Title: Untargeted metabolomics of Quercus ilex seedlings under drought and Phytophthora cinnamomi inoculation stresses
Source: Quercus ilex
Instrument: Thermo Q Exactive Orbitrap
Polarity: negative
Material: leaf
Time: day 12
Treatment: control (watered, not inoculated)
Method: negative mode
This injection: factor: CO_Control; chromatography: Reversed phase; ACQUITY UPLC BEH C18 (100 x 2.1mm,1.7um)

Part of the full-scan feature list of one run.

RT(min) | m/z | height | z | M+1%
10.67 | 115.9205 | 6.4e6 | - | -
10.67 | 131.9442 | 2.2e6 | - | -
10.67 | 116.9208 | 9.1e5 | - | -
10.68 | 566.3459 | 1.2e6 | 1 | 38
10.69 | 99.9257 | 1.2e6 | - | -
10.70 | 271.2277 | 1.2e6 | 1 | 16
10.71 | 91.0036 | 2.8e6 | - | -
10.72 | 131.9442 | 1.9e6 | - | -
10.72 | 421.2264 | 2.0e6 | 1 | 25
10.72 | 591.3275 | 1.1e6 | 1 | 42
10.73 | 523.3399 | 1.9e6 | 1 | 33
10.73 | 455.3527 | 1.5e6 | 1 | 35
10.73 | 501.3584 | 1.2e6 | 1 | 30
10.73 | 339.1995 | 5.1e6 | - | -
10.75 | 397.2261 | 5.4e6 | 1 | 17
10.75 | 340.2029 | 1.1e6 | 1 | 11
10.75 | 91.0036 | 2.9e6 | - | -
10.77 | 131.9442 | 2.0e6 | - | -
10.78 | 115.9205 | 5.7e6 | - | -
10.78 | 144.9233 | 3.8e6 | - | -
10.79 | 78.9589 | 2.0e6 | - | -
10.80 | 248.0798 | 1.5e6 | - | -
10.81 | 78.9589 | 1.9e6 | - | -
10.82 | 441.2524 | 2.7e6 | 1 | 24
10.84 | 78.9589 | 2.0e6 | - | -
10.84 | 91.0036 | 3.2e6 | - | -
10.84 | 131.9441 | 1.8e6 | - | -
10.85 | 115.9205 | 5.7e6 | - | -
10.86 | 115.9205 | 6.0e6 | - | -
10.86 | 144.9233 | 4.0e6 | - | -
10.86 | 131.9442 | 2.1e6 | - | -
10.87 | 485.2788 | 1.3e6 | 1 | 23
10.89 | 91.0036 | 2.3e6 | - | -
10.92 | 266.9188 | 1.2e6 | - | -
10.93 | 455.2500 | 1.6e6 | 1 | 24
10.94 | 91.0036 | 3.0e6 | - | -
10.95 | 144.9233 | 4.1e6 | - | -
10.95 | 78.9589 | 1.9e6 | - | -
10.96 | 99.9257 | 1.2e6 | - | -
10.97 | 91.0036 | 2.1e6 | - | -
10.97 | 461.1589 | 8.7e5 | - | -
10.98 | 131.9442 | 2.1e6 | - | -
10.98 | 98.9391 | 1.3e6 | - | -
10.98 | 403.2638 | 8.1e5 | 1 | 43
10.99 | 112.9816 | 2.7e6 | - | -
11.00 | 115.9205 | 6.3e6 | - | -
11.02 | 481.2569 | 2.6e6 | 1 | 24
11.02 | 469.2655 | 9.5e5 | 1 | 28
11.03 | 144.9232 | 3.8e6 | - | -
11.03 | 91.0036 | 2.8e6 | - | -
11.04 | 669.5784 | 2.7e6 | 1 | 46
11.04 | 737.5655 | 2.5e6 | 1 | 41
11.04 | 755.5242 | 1.4e6 | 1 | 62
11.05 | 361.1663 | 1.4e6 | 1 | 18
11.05 | 328.9033 | 8.3e5 | - | -
11.07 | 91.0036 | 2.7e6 | - | -
11.08 | 115.9205 | 5.7e6 | - | -
11.10 | 377.2725 | 7.5e6 | 1 | 23
11.11 | 459.3266 | 1.4e6 | 1 | 37
11.13 | 115.9205 | 6.0e6 | - | -
11.14 | 144.9233 | 3.6e6 | - | -
11.15 | 78.9589 | 2.1e6 | - | -
11.18 | 112.9817 | 2.4e6 | - | -
11.18 | 144.9233 | 3.6e6 | - | -
11.18 | 91.0036 | 3.0e6 | - | -
11.21 | 113.9887 | 7.5e6 | - | -
11.21 | 115.9205 | 5.7e6 | - | -
11.22 | 112.9816 | 2.4e6 | - | -
11.23 | 481.2570 | 1.6e6 | 1 | 22
11.23 | 204.0301 | 1.4e6 | - | -
11.24 | 115.9205 | 5.6e6 | - | -
11.24 | 353.2152 | 1.5e6 | - | -
11.26 | 91.0036 | 2.7e6 | - | -
11.26 | 391.2883 | 3.5e6 | 1 | 25
11.27 | 555.2838 | 1.3e6 | 1 | 31
11.30 | 91.0036 | 2.3e6 | - | -
11.30 | 78.9589 | 2.1e6 | - | -
11.30 | 144.9233 | 3.3e6 | - | -
11.32 | 459.3267 | 8.6e5 | 1 | 36
11.33 | 91.0036 | 2.6e6 | - | -
11.33 | 483.2726 | 8.6e5 | 1 | 23
11.36 | 113.9887 | 7.3e6 | - | -
11.36 | 91.0036 | 2.7e6 | - | -
11.37 | 115.9205 | 4.9e6 | - | -
11.39 | 91.0036 | 2.6e6 | - | -
11.41 | 115.9205 | 4.9e6 | - | -
11.42 | 573.3193 | 1.2e6 | 1 | 39
11.42 | 591.2778 | 9.1e5 | 1 | 37
11.42 | 505.3323 | 1.4e6 | 1 | 43
11.45 | 144.9232 | 2.9e6 | - | -
11.46 | 362.9406 | 2.2e6 | - | -
11.46 | 724.8719 | 1.3e6 | - | -
11.47 | 91.0036 | 2.6e6 | - | -
11.47 | 115.9205 | 5.2e6 | - | -
11.48 | 555.2838 | 1.5e6 | 1 | 32
11.53 | 459.3266 | 1.0e6 | 1 | 29
11.53 | 112.9818 | 2.3e6 | - | -
11.57 | 339.1995 | 5.5e6 | 1 | 20
11.57 | 144.9233 | 2.9e6 | - | -
11.58 | 91.0036 | 2.6e6 | - | -
11.58 | 112.9814 | 2.3e6 | - | -
11.59 | 113.9887 | 6.9e6 | - | -
11.60 | 337.2052 | 2.8e6 | - | -
11.60 | 113.9887 | 6.8e6 | - | -
11.62 | 449.3122 | 1.5e6 | 1 | 32
11.63 | 113.9887 | 6.8e6 | - | -
11.66 | 430.9279 | 8.9e5 | - | -
11.67 | 656.8847 | 2.1e6 | - | -
11.69 | 144.9233 | 2.7e6 | - | -
11.69 | 91.0036 | 2.3e6 | - | -
11.70 | 115.9205 | 4.8e6 | - | -
11.71 | 588.8972 | 3.9e6 | - | -
11.72 | 112.9819 | 2.1e6 | - | -
11.72 | 115.9205 | 4.7e6 | - | -
11.76 | 520.9096 | 5.3e6 | - | -
11.76 | 317.9509 | 1.3e6 | - | -
11.79 | 112.9816 | 2.0e6 | - | -
11.82 | 113.9887 | 7.0e6 | - | -
11.84 | 509.2880 | 2.8e6 | 1 | 30
11.85 | 113.9887 | 6.9e6 | - | -
11.86 | 718.8550 | 1.5e6 | - | -
11.86 | 112.9816 | 2.1e6 | - | -
11.88 | 113.9887 | 7.0e6 | - | -
11.88 | 653.5836 | 1.1e6 | 1 | 39
11.89 | 721.5706 | 1.1e6 | 1 | 45
11.91 | 381.2313 | 1.3e6 | 1 | 22
11.92 | 113.9887 | 6.6e6 | - | -
11.93 | 91.0036 | 2.6e6 | - | -
11.94 | 786.8428 | 9.3e5 | - | -
11.95 | 91.0036 | 2.0e6 | - | -
11.97 | 582.8803 | 3.3e6 | - | -
11.97 | 112.9817 | 2.2e6 | - | -
11.98 | 559.3463 | 1.4e6 | - | -
11.99 | 491.3593 | 4.6e6 | 1 | 36
12.00 | 650.8677 | 2.2e6 | - | -
12.01 | 78.9590 | 3.2e6 | - | -
12.02 | 452.9226 | 8.0e6 | - | -
12.04 | 112.9816 | 2.1e6 | - | -
12.05 | 514.8927 | 4.6e6 | - | -
12.06 | 78.9590 | 3.2e6 | - | -
12.10 | 91.0036 | 2.5e6 | - | -
12.10 | 112.9823 | 2.0e6 | - | -
12.13 | 78.9590 | 3.3e6 | - | -
12.16 | 519.4051 | 4.6e6 | 1 | 36
12.16 | 473.3996 | 3.0e6 | 1 | 31
12.17 | 113.9887 | 7.4e6 | - | -
12.17 | 446.9056 | 5.4e6 | - | -
12.17 | 91.0036 | 2.2e6 | - | -
12.17 | 587.3927 | 1.0e6 | - | -
12.21 | 113.9887 | 7.2e6 | - | -
12.23 | 112.9819 | 2.2e6 | - | -
12.25 | 113.9887 | 7.3e6 | - | -
12.25 | 78.9590 | 3.5e6 | - | -
12.28 | 112.9815 | 2.1e6 | - | -
12.28 | 113.9887 | 7.5e6 | - | -
12.28 | 91.0036 | 2.7e6 | - | -
12.31 | 113.9887 | 7.4e6 | - | -
12.36 | 112.9821 | 2.1e6 | - | -
12.37 | 113.9887 | 7.5e6 | - | -
12.41 | 78.9590 | 3.5e6 | - | -
12.45 | 78.9590 | 3.7e6 | - | -
12.45 | 91.0036 | 2.3e6 | - | -
12.50 | 746.8029 | 1.1e6 | - | -
12.51 | 113.9887 | 7.7e6 | - | -
12.52 | 684.8323 | 8.7e5 | - | -
12.54 | 294.9530 | 1.9e6 | - | -
12.56 | 112.9823 | 2.4e6 | - | -
12.59 | 321.2102 | 1.3e6 | 1 | 19
12.60 | 112.9819 | 2.3e6 | - | -
12.60 | 101.9337 | 2.5e6 | - | -
12.62 | 385.9385 | 9.0e5 | - | -
12.62 | 814.7902 | 7.9e5 | - | -
12.63 | 112.9818 | 2.6e6 | - | -
12.64 | 113.9887 | 8.5e6 | - | -
12.65 | 78.9590 | 3.9e6 | - | -
12.65 | 101.9337 | 2.6e6 | - | -
12.65 | 181.9763 | 9.3e5 | - | -
12.66 | 112.9814 | 2.6e6 | - | -
12.67 | 616.8448 | 1.0e6 | - | -
12.68 | 113.9887 | 8.7e6 | - | -
12.69 | 144.9991 | 8.6e5 | - | -
12.71 | 78.9590 | 3.9e6 | - | -
12.71 | 678.8150 | 1.1e6 | - | -
12.72 | 99.0063 | 1.4e6 | - | -
12.76 | 390.9011 | 5.7e6 | - | -
12.77 | 442.8726 | 1.1e6 | - | -
12.78 | 113.9887 | 8.5e6 | - | -
12.78 | 112.9815 | 2.7e6 | - | -
12.78 | 300.9316 | 2.7e6 | - | -
12.79 | 526.8759 | 2.4e6 | - | -
12.81 | 78.9590 | 4.3e6 | - | -
12.81 | 458.8887 | 3.9e6 | - | -
12.82 | 594.8641 | 1.3e6 | - | -
12.82 | 91.0036 | 2.2e6 | - | -
12.83 | 113.9887 | 8.7e6 | - | -
12.83 | 464.8541 | 9.2e5 | - | -
12.88 | 600.8294 | 9.2e5 | - | -
12.88 | 232.9443 | 8.2e6 | - | -
12.88 | 186.9387 | 9.4e5 | - | -
12.89 | 226.9658 | 4.0e6 | - | -
12.89 | 112.9815 | 2.6e6 | - | -
12.89 | 113.9887 | 8.5e6 | - | -
12.89 | 78.9590 | 3.9e6 | - | -
12.90 | 91.0036 | 2.4e6 | - | -
12.94 | 322.9135 | 8.7e6 | 1 | 5
12.95 | 532.8416 | 9.6e5 | - | -
12.97 | 527.4465 | 3.4e6 | 1 | 40
12.97 | 588.8473 | 1.2e6 | - | -
12.98 | 129.9757 | 1.2e6 | - | -
12.99 | 284.9158 | 2.6e6 | - | -
12.99 | 374.8849 | 1.6e6 | - | -
13.00 | 91.0036 | 2.2e6 | - | -
13.00 | 306.8977 | 9.9e5 | - | -
13.00 | 610.8271 | 9.3e5 | - | -
13.00 | 526.8246 | 8.6e5 | - | -
13.01 | 352.9029 | 1.6e6 | - | -
13.05 | 452.8717 | 3.0e6 | 1 | 8
13.05 | 520.8588 | 2.0e6 | - | -
13.05 | 458.8371 | 8.9e5 | - | -
13.05 | 712.8380 | 8.1e5 | - | -
13.07 | 390.8499 | 1.1e6 | - | -
13.07 | 644.8506 | 1.3e6 | 1 | 14
13.08 | 378.9181 | 8.0e6 | - | -
13.08 | 130.9440 | 8.3e6 | - | -
13.08 | 260.9160 | 1.2e6 | - | -
13.08 | 582.8300 | 9.0e5 | - | -
13.09 | 384.8841 | 4.2e6 | 1 | 6
13.10 | 160.9765 | 3.3e6 | - | -
13.10 | 576.8633 | 1.9e6 | - | -
13.10 | 178.9489 | 1.1e6 | - | -
13.10 | 362.9021 | 1.0e6 | - | -
13.10 | 394.8911 | 8.6e5 | - | -
13.11 | 304.9138 | 4.7e6 | - | -
13.11 | 508.8757 | 2.5e6 | - | -
13.11 | 514.8418 | 1.3e6 | - | -
13.12 | 78.9590 | 5.2e6 | - | -
13.12 | 316.8966 | 5.1e6 | 1 | 5
13.12 | 440.8887 | 3.4e6 | - | -
13.12 | 446.8547 | 1.7e6 | - | -
13.12 | 248.9093 | 6.4e6 | 1 | 4
13.12 | 372.9011 | 3.2e6 | - | -
13.12 | 192.9286 | 9.5e5 | - | -
13.13 | 402.8846 | 2.0e6 | 1 | 9
13.13 | 175.9593 | 1.7e6 | - | -
13.14 | 336.8953 | 8.5e5 | 1 | 23
13.15 | 130.9440 | 7.4e6 | - | -
13.15 | 378.8670 | 1.5e6 | - | -
13.16 | 406.8806 | 8.1e5 | - | -
13.16 | 334.8973 | 1.6e6 | - | -
13.17 | 132.8678 | 1.1e6 | - | -
13.18 | 78.9590 | 5.7e6 | - | -
13.18 | 200.9194 | 1.9e6 | - | -
13.18 | 328.8803 | 1.4e6 | - | -
13.18 | 190.9284 | 1.4e6 | - | -
13.18 | 190.8908 | 1.2e6 | - | -
13.18 | 146.9008 | 9.1e5 | - | -
13.18 | 136.8720 | 1.5e6 | 1 | 9
13.18 | 156.9295 | 1.4e6 | 1 | 19
13.18 | 179.0141 | 1.2e6 | - | -
13.18 | 178.8649 | 8.3e5 | - | -
13.19 | 202.9183 | 1.4e6 | - | -
13.19 | 192.9933 | 8.6e6 | 1 | 4
13.19 | 188.8938 | 1.2e6 | - | -
13.19 | 134.8751 | 1.2e6 | - | -
13.19 | 268.9069 | 1.0e6 | - | -
13.19 | 173.9260 | 1.0e6 | - | -
13.20 | 154.9327 | 2.7e6 | - | -
13.20 | 266.9100 | 1.7e6 | - | -
13.20 | 110.9429 | 1.2e6 | - | -
13.20 | 144.9039 | 1.1e6 | - | -
13.20 | 396.8673 | 1.0e6 | - | -
13.20 | 340.8633 | 9.5e5 | - | -
13.20 | 206.9726 | 4.9e6 | 1 | 5
13.20 | 527.4464 | 1.2e6 | 1 | 52
13.21 | 198.9226 | 3.5e6 | 1 | 5
13.21 | 158.9284 | 1.1e6 | - | -
13.21 | 130.9440 | 8.0e6 | - | -
13.22 | 180.8619 | 1.1e6 | - | -
13.22 | 78.9590 | 6.9e6 | - | -
13.22 | 264.9342 | 1.2e6 | - | -
13.23 | 204.8884 | 2.0e6 | - | -
13.23 | 240.9430 | 1.2e6 | - | -
13.23 | 206.8853 | 1.1e6 | 1 | 16
13.23 | 272.8759 | 9.7e5 | - | -
13.23 | 180.9219 | 8.8e5 | - | -
13.24 | 166.9936 | 4.0e6 | - | -
13.24 | 300.8808 | 1.3e6 | - | -
13.24 | 250.8939 | 1.3e6 | - | -
13.24 | 368.8677 | 9.3e5 | - | -
13.24 | 252.8909 | 8.6e5 | - | -
13.24 | 130.9440 | 9.4e6 | - | -
13.24 | 208.9168 | 2.9e6 | - | -
13.24 | 310.8798 | 1.6e6 | - | -
13.24 | 346.8859 | 1.4e6 | - | -
13.25 | 325.1840 | 5.1e6 | 1 | 21
13.25 | 101.9337 | 2.2e6 | 1 | 8
13.25 | 112.8187 | 1.6e6 | - | -
13.25 | 302.8653 | 1.0e6 | - | -
13.25 | 260.8880 | 9.3e5 | - | -
13.25 | 197.9630 | 7.5e6 | 1 | 3
13.25 | 311.1684 | 1.6e6 | 1 | 19
13.25 | 297.1527 | 1.1e6 | 1 | 14
13.25 | 266.9188 | 1.1e6 | - | -
13.25 | 398.8566 | 8.1e5 | - | -
13.26 | 226.9274 | 8.6e6 | 1 | 3
13.26 | 294.9146 | 2.8e6 | - | -
13.26 | 154.9735 | 2.5e6 | - | -
13.26 | 248.9655 | 1.2e6 | - | -
13.26 | 278.8986 | 3.3e6 | - | -
13.26 | 318.8814 | 7.9e5 | - | -
13.27 | 248.0797 | 5.6e6 | 2 | 30
13.27 | 115.9961 | 9.6e5 | - | -
13.28 | 212.9107 | 9.3e6 | - | -
13.28 | 248.8491 | 3.8e6 | - | -
13.28 | 246.8522 | 3.3e6 | - | -
13.28 | 250.8471 | 2.2e6 | - | -
13.28 | 240.9335 | 1.5e6 | - | -
13.28 | 252.8448 | 9.4e5 | - | -
13.28 | 164.9270 | 4.3e6 | - | -
13.28 | 216.8985 | 1.8e6 | - | -
13.28 | 213.9105 | 1.1e6 | - | -
13.28 | 232.9146 | 1.1e6 | - | -
13.28 | 309.9010 | 1.0e6 | - | -
13.28 | 194.8595 | 1.0e6 | - | -
13.28 | 114.9339 | 9.4e5 | - | -
13.29 | 136.8914 | 8.7e6 | - | -
13.29 | 174.8287 | 6.7e6 | - | -
13.29 | 135.8945 | 3.1e6 | - | -
13.29 | 176.8260 | 2.7e6 | - | -
13.29 | 146.9659 | 1.8e6 | - | -
13.29 | 191.9461 | 1.7e6 | - | -
13.29 | 396.9549 | 1.3e6 | - | -
13.29 | 137.8916 | 1.1e6 | - | -
13.29 | 233.8817 | 1.0e6 | - | -
13.29 | 292.9050 | 9.7e5 | - | -
13.29 | 232.8333 | 8.9e5 | - | -
13.29 | 284.8859 | 8.6e5 | - | -
13.29 | 199.8497 | 8.2e5 | - | -
13.29 | 260.7717 | 8.0e5 | - | -
13.29 | 158.9908 | 8.0e5 | - | -
13.29 | 153.8684 | 9.2e6 | - | -
13.29 | 231.8844 | 2.7e6 | - | -
13.29 | 351.8429 | 1.7e6 | - | -
13.29 | 166.9242 | 1.3e6 | - | -
13.29 | 178.9630 | 1.3e6 | - | -
13.29 | 119.9465 | 1.3e6 | - | -
13.29 | 154.8686 | 1.1e6 | - | -
13.29 | 262.7687 | 1.0e6 | - | -
13.29 | 169.8340 | 9.0e5 | - | -
13.29 | 104.9538 | 8.8e5 | - | -
13.29 | 156.8952 | 8.2e5 | - | -
13.29 | 167.8365 | 8.2e5 | - | -
13.29 | 255.8221 | 7.9e5 | - | -
13.30 | 154.9281 | 7.1e6 | - | -
13.30 | 155.8654 | 5.8e6 | - | -
13.30 | 230.9343 | 5.7e6 | - | -
13.30 | 113.5595 | 2.1e6 | - | -
13.30 | 102.9566 | 1.8e6 | - | -
13.30 | 79.9571 | 1.6e6 | - | -
13.30 | 111.9750 | 1.5e6 | - | -
13.30 | 154.8984 | 1.3e6 | - | -
13.30 | 157.8626 | 1.0e6 | - | -
13.30 | 92.9279 | 9.9e5 | - | -
13.30 | 350.8930 | 8.6e5 | - | -
13.30 | 181.9173 | 8.5e5 | - | -
13.30 | 275.8238 | 9.1e6 | - | -
13.30 | 201.8019 | 8.6e6 | - | -
13.30 | 193.8154 | 5.0e6 | - | -
13.30 | 246.9503 | 3.6e6 | - | -
13.30 | 244.9403 | 3.3e6 | - | -
13.30 | 160.8417 | 3.3e6 | - | -
13.30 | 277.8209 | 2.6e6 | - | -
13.30 | 162.8388 | 2.4e6 | - | -
13.30 | 156.9250 | 2.4e6 | - | -
13.30 | 205.8394 | 1.4e6 | - | -
13.30 | 126.9528 | 1.4e6 | - | -
13.30 | 175.9812 | 1.4e6 | - | -
13.30 | 328.9113 | 1.3e6 | - | -
13.30 | 274.8870 | 1.2e6 | - | -
13.30 | 207.8366 | 1.2e6 | - | -
13.30 | 94.9251 | 9.7e5 | - | -
13.30 | 222.8295 | 9.2e5 | - | -
13.30 | 224.8268 | 8.7e5 | - | -
13.30 | 108.9965 | 8.7e5 | - | -
13.30 | 257.8111 | 8.4e5 | - | -
13.30 | 94.9807 | 8.2e5 | - | -
13.31 | 125.0007 | 7.5e6 | - | -
13.31 | 132.9462 | 3.5e6 | - | -
13.31 | 112.4181 | 2.7e6 | - | -
13.31 | 208.9524 | 2.3e6 | - | -
13.31 | 181.9470 | 2.3e6 | - | -
13.31 | 113.5556 | 1.5e6 | - | -
13.31 | 112.4202 | 1.4e6 | - | -
13.31 | 113.5532 | 1.3e6 | - | -
13.31 | 268.8698 | 1.1e6 | - | -
13.31 | 123.0120 | 1.1e6 | - | -
13.31 | 126.9049 | 9.5e5 | - | -
13.31 | 113.5579 | 2.8e6 | - | -
13.31 | 132.9000 | 1.6e6 | - | -
13.31 | 353.8398 | 1.5e6 | - | -
